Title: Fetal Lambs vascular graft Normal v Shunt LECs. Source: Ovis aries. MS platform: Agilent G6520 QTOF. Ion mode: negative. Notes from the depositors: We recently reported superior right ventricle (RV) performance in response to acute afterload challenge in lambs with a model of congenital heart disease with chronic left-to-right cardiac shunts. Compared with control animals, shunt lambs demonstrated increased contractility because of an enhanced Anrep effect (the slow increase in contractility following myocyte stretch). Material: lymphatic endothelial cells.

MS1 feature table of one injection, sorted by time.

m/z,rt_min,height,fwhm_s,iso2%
378.010,18.82,9.1e2,10,-
138.028,18.82,6.4e2,10,-
241.231,18.82,6.1e2,7,-
275.235,18.82,4.5e2,10,-
244.965,18.84,2.2e3,8,-
166.033,18.84,1.7e3,14,-
130.099,18.84,5.6e2,25,-
121.136,18.84,4.6e2,23,-
155.956,18.87,1.2e3,27,-
322.944,18.87,4.4e2,7,-
213.197,18.87,4.3e2,9,-
292.905,18.89,1.3e3,15,-
496.918,18.89,1.0e3,16,-
119.030,18.89,4.8e2,14,-
174.067,18.89,4.8e2,10,-
257.937,18.89,4.4e2,8,-
77.046,18.92,1.9e3,19,-
258.935,18.92,1.7e3,29,-
138.949,18.92,6.7e2,42,-
272.897,18.92,6.1e2,8,-
436.948,18.92,5.3e2,16,-
122.041,18.94,2.0e3,16,-
173.968,18.94,1.4e3,12,-
116.969,18.94,1.3e3,27,-
199.182,18.94,1.2e3,32,-
293.901,18.94,4.8e2,6,-
98.959,18.94,4.4e2,10,-
115.090,19.01,1.2e3,5,-
119.036,19.02,9.1e2,14,-
177.058,19.06,4.5e2,5,-
207.081,19.07,2.3e3,8,-
258.934,19.07,2.3e3,8,-
433.316,19.07,2.1e3,8,-
77.045,19.07,1.8e3,8,-
115.084,19.07,1.0e3,5,-
370.885,19.07,6.6e2,5,-
59.022,19.07,5.0e2,14,-
122.041,19.09,2.3e3,8,-
362.069,19.09,7.9e2,8,-
416.289,19.09,6.1e2,8,-
